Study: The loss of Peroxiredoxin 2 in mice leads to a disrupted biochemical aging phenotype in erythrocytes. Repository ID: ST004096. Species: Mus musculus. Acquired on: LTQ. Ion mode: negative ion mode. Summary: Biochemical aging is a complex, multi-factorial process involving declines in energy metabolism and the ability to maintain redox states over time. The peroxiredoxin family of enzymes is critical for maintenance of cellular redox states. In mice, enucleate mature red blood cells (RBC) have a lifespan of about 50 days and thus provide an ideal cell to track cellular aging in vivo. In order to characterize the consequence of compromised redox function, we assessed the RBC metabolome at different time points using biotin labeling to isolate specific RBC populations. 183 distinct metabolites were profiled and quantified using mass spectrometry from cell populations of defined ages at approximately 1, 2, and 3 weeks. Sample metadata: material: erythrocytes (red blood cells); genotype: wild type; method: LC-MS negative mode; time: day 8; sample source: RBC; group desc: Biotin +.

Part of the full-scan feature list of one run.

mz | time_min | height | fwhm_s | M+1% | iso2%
168.1 | 5.43 | 1.6e4 | 6 | - | -
339.3 | 5.43 | 1.9e5 | 2 | 22 | 9
401.0 | 5.43 | 2.8e4 | 3 | - | -
439.3 | 5.43 | 2.6e4 | 2 | - | -
348.4 | 5.43 | 2.1e4 | 2 | - | -
315.2 | 5.43 | 1.9e4 | 3 | - | -
129.2 | 5.43 | 1.8e4 | 16 | - | -
606.3 | 5.43 | 1.6e4 | 3 | - | -
316.5 | 5.44 | 1.7e4 | 4 | - | -
471.3 | 5.44 | 5.4e4 | 2 | 30 | -
267.3 | 5.45 | 9.1e4 | 3 | 24 | -
367.4 | 5.45 | 2.1e4 | 4 | 16 | -
345.3 | 5.46 | 3.2e5 | 16 | 27 | 9
329.3 | 5.46 | 5.3e4 | 2 | - | -
289.0 | 5.46 | 4.2e4 | 1 | 13 | -
320.4 | 5.46 | 1.9e4 | 3 | - | -
380.6 | 5.46 | 2.5e4 | 5 | - | -
355.6 | 5.46 | 1.9e4 | 4 | - | -
286.5 | 5.47 | 1.0e6 | 1 | 16 | -
489.3 | 5.47 | 2.6e5 | 1 | 35 | 11
285.5 | 5.47 | 2.4e5 | 1 | - | -
221.3 | 5.47 | 6.1e4 | 2 | - | -
284.4 | 5.47 | 5.6e4 | 2 | - | -
229.3 | 5.47 | 3.7e4 | 2 | 24 | -
404.4 | 5.47 | 3.4e4 | 15 | - | -
381.4 | 5.47 | 3.0e4 | 3 | - | -
305.3 | 5.48 | 1.3e5 | 2 | 19 | -
300.3 | 5.48 | 3.8e4 | 4 | - | -
333.4 | 5.48 | 3.0e4 | 16 | - | -
151.1 | 5.48 | 2.9e4 | 52 | - | -
518.5 | 5.48 | 2.5e4 | 13 | - | -
402.4 | 5.48 | 2.3e4 | 2 | - | -
325.3 | 5.48 | 2.2e4 | 9 | - | -
222.3 | 5.48 | 2.0e4 | 2 | - | -
255.3 | 5.48 | 9.6e6 | 2 | 16 | 2
301.0 | 5.48 | 2.6e5 | 2 | - | -
374.5 | 5.48 | 2.7e4 | 2 | - | -
468.8 | 5.48 | 2.6e4 | 2 | - | -
509.3 | 5.48 | 1.7e4 | 2 | - | -
804.9 | 5.48 | 1.6e4 | 5 | - | -
473.4 | 5.49 | 1.3e6 | 2 | 29 | 7
534.7 | 5.49 | 2.0e5 | 2 | 28 | -
759.6 | 5.49 | 4.1e4 | 14 | - | -
422.6 | 5.49 | 1.6e4 | 2 | - | -
534.1 | 5.50 | 5.2e4 | 3 | - | -
447.4 | 5.50 | 3.3e4 | 14 | 30 | -
718.6 | 5.50 | 2.5e4 | 10 | - | -
439.3 | 5.50 | 1.9e4 | 2 | - | -
232.3 | 5.50 | 1.4e5 | 2 | 20 | 4
423.2 | 5.50 | 2.5e4 | 3 | 35 | -
396.5 | 5.51 | 2.4e4 | 3 | - | -
299.4 | 5.51 | 2.2e4 | 7 | - | -
150.2 | 5.51 | 2.0e4 | 20 | - | -
281.3 | 5.52 | 1.8e6 | 1 | 20 | -
326.9 | 5.52 | 8.2e4 | 1 | 23 | -
660.8 | 5.52 | 2.9e4 | 12 | - | -
243.3 | 5.52 | 2.8e4 | 3 | - | -
356.3 | 5.52 | 2.2e4 | 2 | - | -
632.7 | 5.52 | 2.0e4 | 1 | - | -
562.6 | 5.52 | 1.8e4 | 3 | - | -
351.3 | 5.52 | 1.9e5 | 3 | 39 | 11
461.3 | 5.52 | 1.9e5 | 5 | 32 | 8
445.4 | 5.52 | 1.5e5 | 16 | 41 | -
297.4 | 5.52 | 6.0e4 | 5 | - | -
489.3 | 5.52 | 1.8e4 | 2 | - | -
662.7 | 5.52 | 1.7e4 | 12 | - | -
269.3 | 5.53 | 3.4e5 | 2 | 18 | -
331.3 | 5.53 | 2.7e5 | 7 | 23 | -
359.3 | 5.53 | 2.5e4 | 2 | - | -
247.2 | 5.53 | 1.9e4 | 2 | - | -
246.2 | 5.53 | 4.6e4 | 2 | - | -
717.5 | 5.53 | 3.3e4 | 12 | - | -
302.5 | 5.54 | 4.9e5 | 1 | 16 | -
301.5 | 5.54 | 1.2e5 | 1 | - | -
300.4 | 5.54 | 2.9e4 | 2 | - | -
248.2 | 5.55 | 1.2e5 | 2 | 22 | -
427.1 | 5.55 | 1.7e4 | 2 | - | -
559.5 | 5.56 | 5.1e4 | 12 | 51 | -
870.2 | 5.56 | 3.0e4 | 3 | - | -
406.4 | 5.56 | 2.6e4 | 6 | - | -
307.3 | 5.56 | 2.3e4 | 2 | - | -
791.6 | 5.56 | 1.8e4 | 4 | - | -
459.4 | 5.56 | 1.7e4 | 7 | - | -
875.6 | 5.57 | 2.9e4 | 7 | - | -
524.3 | 5.57 | 2.8e4 | 4 | - | -
692.5 | 5.57 | 2.0e4 | 6 | - | -
372.2 | 5.57 | 1.7e4 | 2 | - | -
205.2 | 5.57 | 4.7e5 | 2 | 14 | 3
295.3 | 5.57 | 3.3e4 | 2 | - | -
339.4 | 5.57 | 2.6e4 | 2 | - | -
846.3 | 5.57 | 2.5e4 | 4 | - | -
183.2 | 5.57 | 2.0e4 | 15 | - | -
845.3 | 5.57 | 1.9e4 | 7 | - | -
645.7 | 5.57 | 1.8e4 | 6 | - | -
500.3 | 5.58 | 6.7e4 | 2 | 29 | -
517.5 | 5.58 | 3.7e4 | 15 | - | -
314.6 | 5.58 | 2.7e4 | 3 | - | -
847.3 | 5.58 | 2.5e4 | 4 | 57 | -
871.2 | 5.58 | 2.5e4 | 5 | - | -
873.6 | 5.58 | 7.4e4 | 7 | - | -
405.4 | 5.58 | 2.2e4 | 57 | - | -
789.6 | 5.59 | 3.1e4 | 8 | - | -
760.6 | 5.59 | 2.7e4 | 7 | - | -
106.9 | 5.60 | 7.2e4 | 18 | - | -
394.4 | 5.60 | 2.1e4 | 2 | - | -
169.2 | 5.60 | 1.6e4 | 10 | - | -
884.0 | 5.61 | 6.4e4 | 6 | - | -
664.3 | 5.61 | 4.5e4 | 2 | - | -
361.4 | 5.61 | 2.7e4 | 3 | - | -
819.2 | 5.61 | 2.2e4 | 3 | - | -
338.3 | 5.61 | 1.9e4 | 3 | - | -
439.5 | 5.61 | 1.6e4 | 3 | - | -
318.6 | 5.62 | 2.9e7 | 3 | 20 | 2
317.8 | 5.62 | 8.6e6 | 2 | - | -
637.5 | 5.62 | 5.8e6 | 2 | 30 | 6
364.3 | 5.62 | 1.3e6 | 2 | 18 | 4
363.4 | 5.62 | 4.2e5 | 3 | - | -
315.6 | 5.62 | 1.2e5 | 2 | - | -
659.9 | 5.62 | 6.6e4 | 2 | 26 | -
106.3 | 5.62 | 5.6e4 | 8 | - | -
402.3 | 5.62 | 4.7e4 | 2 | - | -
633.8 | 5.62 | 4.4e4 | 3 | - | -
505.4 | 5.62 | 3.8e4 | 2 | - | -
764.4 | 5.62 | 3.0e4 | 3 | 27 | -
821.1 | 5.62 | 2.8e4 | 2 | - | -
379.5 | 5.62 | 2.6e4 | 3 | - | -
412.3 | 5.62 | 2.3e4 | 2 | - | -
280.3 | 5.62 | 2.2e4 | 2 | - | -
658.9 | 5.62 | 2.0e4 | 3 | - | -
442.5 | 5.62 | 2.0e4 | 2 | - | -
380.6 | 5.62 | 1.9e4 | 2 | - | -
818.4 | 5.62 | 1.8e4 | 10 | - | -
377.2 | 5.62 | 1.8e4 | 4 | - | -
231.1 | 5.62 | 1.8e4 | 3 | - | -
296.6 | 5.62 | 1.7e4 | 3 | - | -
671.0 | 5.62 | 1.6e4 | 4 | - | -
849.0 | 5.62 | 1.6e4 | 3 | - | -
480.4 | 5.62 | 1.6e4 | 3 | - | -
178.3 | 5.62 | 1.6e4 | 3 | - | -
636.5 | 5.63 | 2.0e6 | 2 | - | -
635.6 | 5.63 | 1.1e6 | 2 | - | -
316.8 | 5.63 | 9.3e5 | 2 | - | -
634.6 | 5.63 | 1.7e5 | 2 | - | -
532.3 | 5.63 | 5.2e4 | 2 | 45 | -
431.4 | 5.63 | 2.7e4 | 2 | - | -
378.2 | 5.63 | 2.7e4 | 2 | - | -
438.3 | 5.63 | 2.6e4 | 3 | - | -
416.3 | 5.63 | 2.6e4 | 3 | - | -
837.4 | 5.63 | 2.2e4 | 2 | - | -
502.3 | 5.63 | 2.0e4 | 2 | - | -
443.4 | 5.63 | 1.8e4 | 2 | - | -
805.4 | 5.63 | 1.8e4 | 3 | - | -
838.6 | 5.63 | 2.0e4 | 3 | - | -
720.0 | 5.63 | 1.7e4 | 2 | - | -
476.4 | 5.64 | 3.2e4 | 3 | - | -
806.1 | 5.64 | 2.3e4 | 5 | 56 | -
854.0 | 5.64 | 2.2e4 | 5 | - | -
877.7 | 5.64 | 1.8e4 | 3 | - | -
602.3 | 5.64 | 2.0e5 | 2 | 36 | 8
601.3 | 5.64 | 7.5e4 | 2 | - | -
477.5 | 5.64 | 2.1e4 | 2 | - | -
854.3 | 5.64 | 1.6e4 | 2 | - | -
283.3 | 5.65 | 6.6e6 | 2 | 18 | 2
328.9 | 5.65 | 2.1e5 | 2 | 21 | -
844.2 | 5.66 | 1.9e4 | 3 | - | -
804.9 | 5.66 | 2.5e4 | 3 | - | -
857.6 | 5.66 | 1.9e4 | 5 | - | -
870.2 | 5.67 | 3.1e4 | 7 | - | -
134.2 | 5.67 | 1.8e4 | 48 | - | -
548.3 | 5.68 | 2.1e4 | 2 | 47 | -
805.3 | 5.68 | 2.0e4 | 3 | - | -
349.4 | 5.68 | 1.9e4 | 3 | 32 | -
198.1 | 5.69 | 4.1e4 | 59 | - | -
379.3 | 5.69 | 2.2e4 | 2 | - | -
309.4 | 5.69 | 1.9e4 | 3 | - | -
496.6 | 5.70 | 6.6e4 | 2 | - | -
453.2 | 5.70 | 3.7e4 | 2 | 28 | 14
514.5 | 5.70 | 3.1e4 | 2 | 31 | -
269.3 | 5.70 | 2.5e4 | 42 | - | -
498.0 | 5.70 | 1.6e4 | 2 | - | -
331.3 | 5.70 | 1.9e5 | 34 | - | -
875.6 | 5.70 | 3.8e4 | 39 | - | -
620.6 | 5.70 | 2.5e4 | 12 | - | -
791.6 | 5.70 | 1.8e4 | 15 | - | -
691.8 | 5.70 | 1.7e4 | 6 | 67 | -
885.0 | 5.71 | 3.4e4 | 14 | - | -
219.2 | 5.72 | 1.5e5 | 3 | 19 | 6
172.3 | 5.72 | 4.1e4 | 15 | - | -
355.2 | 5.72 | 3.3e4 | 2 | - | -
406.5 | 5.72 | 3.1e4 | 11 | - | -
786.4 | 5.72 | 2.7e4 | 9 | - | -
660.7 | 5.72 | 2.6e4 | 11 | 56 | -
858.1 | 5.72 | 2.3e4 | 3 | - | -
627.4 | 5.72 | 1.9e4 | 8 | - | -
398.8 | 5.72 | 1.8e4 | 7 | - | -
869.6 | 5.72 | 1.7e4 | 3 | - | -
645.7 | 5.72 | 1.7e4 | 19 | - | -
834.5 | 5.73 | 9.5e4 | 5 | - | -
403.4 | 5.73 | 8.4e4 | 39 | - | -
334.6 | 5.73 | 3.7e4 | 2 | 23 | -
478.4 | 5.73 | 2.7e4 | 2 | 27 | 27
738.5 | 5.74 | 2.5e4 | 8 | - | -
886.2 | 5.74 | 2.3e4 | 4 | - | -
739.5 | 5.74 | 2.0e4 | 4 | - | -
332.4 | 5.75 | 5.3e4 | 25 | - | -
293.2 | 5.75 | 2.7e4 | 3 | - | -
528.4 | 5.75 | 2.1e4 | 3 | - | -
805.3 | 5.75 | 2.1e4 | 8 | - | -
859.2 | 5.76 | 2.7e4 | 12 | - | -
452.4 | 5.76 | 1.8e4 | 2 | - | -
873.0 | 5.76 | 2.5e4 | 2 | - | -
860.7 | 5.76 | 2.5e4 | 6 | - | -
692.4 | 5.76 | 2.2e4 | 3 | - | -
175.1 | 5.76 | 2.0e4 | 34 | - | -
593.9 | 5.76 | 2.0e4 | 2 | - | -
372.8 | 5.76 | 2.0e4 | 9 | - | -
787.5 | 5.76 | 1.9e4 | 6 | - | -
297.4 | 5.77 | 4.0e4 | 6 | - | -
245.2 | 5.77 | 3.6e4 | 2 | - | -
443.3 | 5.77 | 1.9e4 | 4 | 35 | -
718.6 | 5.79 | 2.2e4 | 39 | - | -
872.6 | 5.79 | 1.7e4 | 5 | - | -
760.6 | 5.80 | 2.9e4 | 39 | 67 | -
478.4 | 5.81 | 4.7e4 | 2 | 26 | -
618.7 | 5.81 | 1.6e4 | 2 | - | -
346.4 | 5.81 | 9.2e4 | 39 | 33 | -
710.8 | 5.81 | 5.1e4 | 2 | 58 | 16
790.6 | 5.81 | 2.6e4 | 23 | - | -
112.1 | 5.82 | 2.0e5 | 212 | - | -
832.6 | 5.82 | 7.9e4 | 39 | - | -
858.7 | 5.82 | 2.0e4 | 5 | - | -
299.3 | 5.82 | 1.6e4 | 14 | - | -
860.1 | 5.82 | 2.8e4 | 6 | - | -
788.5 | 5.82 | 1.9e4 | 13 | - | -
561.6 | 5.82 | 1.6e4 | 12 | 56 | -
404.4 | 5.83 | 3.0e4 | 39 | - | -
333.4 | 5.83 | 2.7e4 | 32 | - | -
833.7 | 5.84 | 1.0e5 | 7 | - | -
789.6 | 5.84 | 3.5e4 | 39 | - | -
593.9 | 5.84 | 3.1e4 | 2 | 24 | -
773.7 | 5.84 | 1.6e4 | 7 | - | -
447.5 | 5.85 | 2.8e4 | 39 | - | -
350.6 | 5.86 | 8.2e4 | 2 | 32 | -
887.1 | 5.86 | 2.9e4 | 18 | - | -
349.6 | 5.87 | 1.6e4 | 2 | - | -
810.4 | 5.88 | 3.5e5 | 7 | 42 | 14
883.5 | 5.88 | 1.6e4 | 3 | - | -
860.4 | 5.89 | 2.4e4 | 2 | - | -
135.1 | 5.90 | 2.7e4 | 49 | - | -
804.5 | 5.90 | 2.5e4 | 31 | - | -
838.4 | 5.90 | 2.0e4 | 10 | 68 | -
183.2 | 5.90 | 2.0e4 | 52 | - | -
311.4 | 5.91 | 1.2e5 | 2 | 23 | -
149.2 | 5.92 | 2.4e4 | 53 | - | -
833.3 | 5.92 | 2.2e4 | 2 | - | -
836.0 | 5.92 | 2.1e4 | 4 | - | -
345.3 | 5.93 | 3.0e5 | 39 | - | -
473.9 | 5.93 | 2.4e4 | 2 | - | -
459.5 | 5.93 | 2.3e4 | 4 | - | -
137.1 | 5.94 | 2.2e4 | 49 | - | -
888.2 | 5.94 | 2.0e4 | 4 | - | -
834.0 | 5.95 | 1.8e5 | 17 | - | -
662.7 | 5.95 | 1.7e4 | 18 | - | -
519.5 | 5.96 | 1.9e4 | 9 | - | -
828.3 | 5.97 | 1.8e4 | 5 | - | -
517.5 | 5.97 | 5.0e4 | 39 | - | -
367.4 | 5.98 | 2.1e4 | 4 | - | -
860.1 | 5.99 | 3.8e4 | 6 | - | -
339.3 | 6.00 | 3.9e4 | 2 | 25 | -
184.1 | 6.00 | 3.5e4 | 69 | - | -
560.6 | 6.00 | 3.2e4 | 26 | - | -
179.1 | 6.00 | 1.7e4 | 27 | - | -
885.6 | 6.01 | 1.3e5 | 9 | 60 | 28
480.3 | 6.01 | 9.1e4 | 2 | 33 | 9
569.9 | 6.01 | 2.8e4 | 2 | 47 | -
541.8 | 6.01 | 2.6e4 | 3 | 29 | -
445.4 | 6.02 | 1.5e5 | 39 | - | -
820.2 | 6.02 | 6.6e4 | 24 | - | -
646.7 | 6.02 | 2.6e4 | 26 | 57 | -
417.4 | 6.02 | 1.6e4 | 11 | - | -
648.7 | 6.03 | 4.1e4 | 36 | - | -
821.2 | 6.04 | 3.3e4 | 20 | - | -
836.2 | 6.04 | 2.8e4 | 17 | - | -
786.4 | 6.05 | 1.7e4 | 6 | 53 | -
835.1 | 6.06 | 8.6e4 | 17 | - | -
833.5 | 6.07 | 6.2e4 | 9 | - | -
211.1 | 6.07 | 2.1e4 | 51 | - | -
396.8 | 6.09 | 1.6e4 | 3 | - | -
762.5 | 6.10 | 2.2e4 | 10 | - | -
858.0 | 6.10 | 2.0e4 | 7 | - | -
884.9 | 6.10 | 1.9e4 | 3 | - | -
888.6 | 6.10 | 1.7e4 | 10 | - | -
186.1 | 6.10 | 6.1e4 | 62 | - | -
173.1 | 6.10 | 5.7e4 | 35 | - | -
831.6 | 6.11 | 9.5e4 | 49 | - | -
518.5 | 6.11 | 2.6e4 | 40 | - | -
649.7 | 6.11 | 2.0e4 | 30 | - | -
844.2 | 6.11 | 1.7e4 | 9 | - | -
873.6 | 6.11 | 7.7e4 | 39 | - | -
164.1 | 6.12 | 3.3e4 | 52 | - | -
559.6 | 6.13 | 5.5e4 | 38 | - | -
166.1 | 6.13 | 3.7e4 | 49 | - | -
143.1 | 6.13 | 2.6e4 | 49 | - | -
860.1 | 6.14 | 7.8e4 | 13 | - | -
887.1 | 6.14 | 2.0e4 | 8 | - | -
124.1 | 6.14 | 6.2e4 | 41 | - | -
862.1 | 6.15 | 2.3e4 | 9 | 36 | -
834.3 | 6.16 | 8.1e4 | 3 | - | -
185.1 | 6.16 | 4.6e4 | 47 | - | -
372.8 | 6.16 | 1.8e4 | 9 | - | -
861.1 | 6.17 | 4.2e4 | 12 | - | -
717.5 | 6.18 | 3.0e4 | 39 | - | -
526.7 | 6.18 | 2.5e4 | 2 | 25 | -
872.3 | 6.18 | 1.6e4 | 13 | - | -
465.4 | 6.18 | 1.1e5 | 2 | 34 | 16
631.0 | 6.19 | 1.6e4 | 3 | - | -
630.6 | 6.20 | 1.6e4 | 2 | - | -
834.7 | 6.21 | 3.7e4 | 4 | - | -
765.5 | 6.21 | 3.0e4 | 7 | - | -
845.5 | 6.21 | 1.8e4 | 9 | - | -
846.3 | 6.22 | 6.3e4 | 10 | 53 | 28
764.5 | 6.23 | 6.7e4 | 8 | - | -
165.1 | 6.24 | 8.7e4 | 63 | - | -
409.4 | 6.25 | 1.5e5 | 3 | 28 | 6
876.6 | 6.25 | 2.2e4 | 5 | 56 | -
854.4 | 6.26 | 1.4e5 | 3 | 51 | 18
874.6 | 6.26 | 5.7e4 | 41 | - | -
759.6 | 6.26 | 4.2e4 | 39 | - | -
242.8 | 6.30 | 1.7e4 | 3 | - | -
145.0 | 6.30 | 1.4e5 | 9 | - | -
159.1 | 6.30 | 3.2e4 | 44 | - | -
229.0 | 6.31 | 2.5e4 | 9 | - | -
146.1 | 6.32 | 1.6e4 | 49 | - | -
163.2 | 6.34 | 3.3e4 | 51 | - | -
167.1 | 6.34 | 1.8e4 | 51 | - | -
161.1 | 6.35 | 2.1e4 | 49 | - | -
258.9 | 6.37 | 2.5e4 | 9 | - | -
243.2 | 6.37 | 2.4e4 | 7 | - | -
106.4 | 6.40 | 2.3e4 | 13 | - | -
106.3 | 6.87 | 1.7e4 | 14 | - | -
